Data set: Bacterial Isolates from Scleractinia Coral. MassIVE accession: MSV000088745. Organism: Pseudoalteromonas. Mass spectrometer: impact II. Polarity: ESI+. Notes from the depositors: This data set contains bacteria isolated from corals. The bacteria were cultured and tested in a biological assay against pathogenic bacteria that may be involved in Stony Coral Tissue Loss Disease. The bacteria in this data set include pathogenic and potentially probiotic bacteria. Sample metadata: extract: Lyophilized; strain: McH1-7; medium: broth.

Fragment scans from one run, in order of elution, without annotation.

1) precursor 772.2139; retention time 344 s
772.2132:516
348.0706:200
345.1840:999
261.1272:176
159.0587:176
136.0618:292
85.0652:41

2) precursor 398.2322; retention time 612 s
380.2189:115
337.1771:70
257.2105:999
226.2160:122
109.1008:42
95.0853:56

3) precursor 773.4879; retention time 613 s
773.4836:152
398.2393:999
376.2584:59
257.2107:226

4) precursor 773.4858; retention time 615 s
773.4820:179
398.2383:999
376.2592:82
257.2105:307

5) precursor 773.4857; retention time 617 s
773.4833:191
398.2390:999
376.2592:94
257.2110:362

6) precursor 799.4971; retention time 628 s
799.4984:142
424.2466:249
376.2608:64
283.2271:999

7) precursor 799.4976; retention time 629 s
799.4977:152
424.2465:275
376.2603:77
283.2271:999

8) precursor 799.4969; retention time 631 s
799.4980:155
424.2460:290
376.2593:81
283.2268:999

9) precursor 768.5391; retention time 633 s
398.2408:630
393.2853:339
376.2591:999

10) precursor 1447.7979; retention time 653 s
965.5333:140
483.2715:78
312.2610:185
311.2578:999

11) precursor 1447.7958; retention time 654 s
965.5339:143
483.2714:82
312.2610:197
311.2574:999

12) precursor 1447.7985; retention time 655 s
965.5328:146
483.2711:80
312.2610:183
311.2576:999

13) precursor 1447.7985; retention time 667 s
965.5354:201
483.2721:192
465.2614:167
447.2505:147
311.2579:999

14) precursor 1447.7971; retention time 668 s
965.5344:200
483.2712:182
465.2614:163
447.2505:144
311.2577:999

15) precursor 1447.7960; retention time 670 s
965.5342:204
483.2710:184
465.2612:160
447.2505:135
311.2576:999

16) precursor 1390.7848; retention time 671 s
908.5242:282
426.2616:396
285.2423:999

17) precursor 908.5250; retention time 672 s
426.2607:425
286.2453:166
285.2419:999

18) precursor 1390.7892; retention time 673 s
908.5231:252
426.2604:392
285.2415:999

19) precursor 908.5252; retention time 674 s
426.2611:395
286.2455:204
285.2423:999

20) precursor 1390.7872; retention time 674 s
908.5244:247
426.2609:408
286.2454:163
285.2422:999

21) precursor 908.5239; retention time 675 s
426.2613:425
286.2455:214
285.2424:999

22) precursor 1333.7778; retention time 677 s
851.5159:300
426.2618:343
285.2424:999

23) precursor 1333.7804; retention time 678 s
851.5150:277
426.2617:344
285.2425:999

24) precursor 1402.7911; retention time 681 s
920.5239:414
438.2611:999
420.2516:155
297.2421:285

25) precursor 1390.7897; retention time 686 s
908.5227:400
426.2607:999
408.2502:183
285.2419:363

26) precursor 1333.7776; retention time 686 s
851.5128:455
426.2606:999
408.2504:192
285.2418:336

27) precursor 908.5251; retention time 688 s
427.2643:194
426.2610:999
408.2511:55
285.2423:647
254.2476:42

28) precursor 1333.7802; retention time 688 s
851.5136:427
426.2614:999
408.2510:202
285.2422:292

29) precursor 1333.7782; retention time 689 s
851.5148:395
426.2612:999
408.2506:190
285.2421:265

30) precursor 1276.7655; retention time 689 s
1276.7693:79
851.5146:479
426.2616:999
408.2511:204
285.2421:335

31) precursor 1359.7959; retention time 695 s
877.5277:509
452.2761:411
426.2603:449
408.2509:89
311.2568:999
285.2411:122

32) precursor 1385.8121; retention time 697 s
903.5433:309
452.2761:428
311.2568:999

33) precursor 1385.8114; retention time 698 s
903.5437:302
452.2761:424
311.2569:999

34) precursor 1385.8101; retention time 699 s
903.5432:310
452.2757:403
311.2567:999

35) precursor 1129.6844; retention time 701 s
903.5452:250
452.2763:488
311.2571:999

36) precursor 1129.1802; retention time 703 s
903.5458:264
452.2763:461
311.2573:999

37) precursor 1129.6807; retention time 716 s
903.5440:370
452.2766:999
434.2668:128
311.2581:248

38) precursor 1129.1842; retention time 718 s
903.5461:347
452.2769:999
434.2669:133
311.2586:232

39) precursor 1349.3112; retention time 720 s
903.5462:304
452.2772:999
434.2672:149
311.2582:254

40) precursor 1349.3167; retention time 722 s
903.5471:298
452.2775:999
434.2671:132
311.2577:236

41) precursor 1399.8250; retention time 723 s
903.5461:507
452.2776:999
434.2669:153
311.2579:215

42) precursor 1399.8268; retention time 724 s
903.5450:442
452.2769:999
434.2663:146
311.2576:222

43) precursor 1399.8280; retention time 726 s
903.5431:452
452.2768:999
434.2665:141
311.2572:239

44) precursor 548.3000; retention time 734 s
548.2949:51
311.2578:168
140.0703:999
98.0602:119

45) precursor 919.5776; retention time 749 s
919.5754:129
466.2913:550
454.2917:377
452.2759:66
325.2731:379
313.2732:999
311.2578:83
216.0627:41

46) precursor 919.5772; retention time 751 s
919.5762:124
466.2925:463
454.2921:327
452.2774:67
325.2736:382
313.2735:999
311.2585:69
216.0628:44

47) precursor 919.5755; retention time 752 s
466.2937:484
454.2937:293
325.2747:384
313.2743:999
216.0631:43

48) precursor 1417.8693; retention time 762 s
1417.8665:58
907.5751:448
454.2926:999
436.2819:155
313.2743:236

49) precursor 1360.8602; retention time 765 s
1360.8617:116
907.5769:380
454.2932:999
436.2832:161
313.2732:230

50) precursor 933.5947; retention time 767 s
933.5913:99
480.3080:324
454.2919:219
339.2893:999
313.2736:261

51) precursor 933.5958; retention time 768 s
933.5924:113
480.3077:379
454.2921:277
339.2892:999
313.2734:234

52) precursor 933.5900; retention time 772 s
933.5908:107
480.3076:420
454.2919:222
452.2769:59
339.2891:999
313.2733:226
311.2572:75

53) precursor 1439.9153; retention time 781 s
959.6041:252
480.3068:999
462.2967:117
339.2879:169

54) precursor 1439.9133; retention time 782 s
959.6069:245
480.3083:999
462.2975:117
339.2891:172

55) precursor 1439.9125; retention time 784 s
959.6067:256
480.3090:999
462.2979:112
339.2896:178

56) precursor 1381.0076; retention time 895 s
690.5037:107
549.4869:999
523.4712:59

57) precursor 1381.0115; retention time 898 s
690.5072:107
549.4882:999
523.4716:53

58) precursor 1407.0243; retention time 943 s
716.5192:100
690.5035:88
575.5029:919
549.4864:999
280.2618:51

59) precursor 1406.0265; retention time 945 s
1406.0222:788
716.5221:98
690.5053:93
575.5042:836
549.4886:999
280.2628:53

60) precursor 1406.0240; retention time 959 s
1406.0189:882
716.5261:113
575.5040:902
549.4877:999
280.2633:55

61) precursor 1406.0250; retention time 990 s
1406.0181:697
716.5259:91
690.5078:80
575.5037:938
549.4876:999
280.2627:55

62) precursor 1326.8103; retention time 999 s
1326.8024:207
690.5072:527
549.4877:999

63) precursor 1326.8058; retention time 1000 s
1326.7993:187
690.5044:509
549.4869:999
523.4719:42

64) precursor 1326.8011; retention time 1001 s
1326.7992:198
690.5044:521
549.4862:999

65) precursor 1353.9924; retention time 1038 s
1353.9866:672
690.5050:93
549.4874:999
523.4720:945

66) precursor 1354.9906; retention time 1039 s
690.5066:115
549.4880:999
523.4729:951

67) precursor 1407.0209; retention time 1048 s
716.5204:86
690.5052:87
575.5026:865
549.4868:999
280.2625:47

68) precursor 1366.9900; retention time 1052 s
690.5045:128
575.5062:121
549.4883:999
535.4728:890
509.4583:131
280.2635:52

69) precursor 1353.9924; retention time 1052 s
1353.9856:682
549.4872:999
523.4720:884
254.2455:51

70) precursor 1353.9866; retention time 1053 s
1353.9867:649
690.5092:94
549.4879:999
535.4727:61
523.4726:944

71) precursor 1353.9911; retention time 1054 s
1353.9888:689
690.5068:103
549.4880:999
523.4723:927

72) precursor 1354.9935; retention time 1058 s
690.5054:131
549.4881:999
523.4720:846

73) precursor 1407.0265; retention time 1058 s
716.5226:102
690.5057:94
575.5026:862
549.4870:999
280.2635:51

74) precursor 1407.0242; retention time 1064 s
716.5195:93
690.5024:101
575.5024:864
549.4863:999
280.2620:50
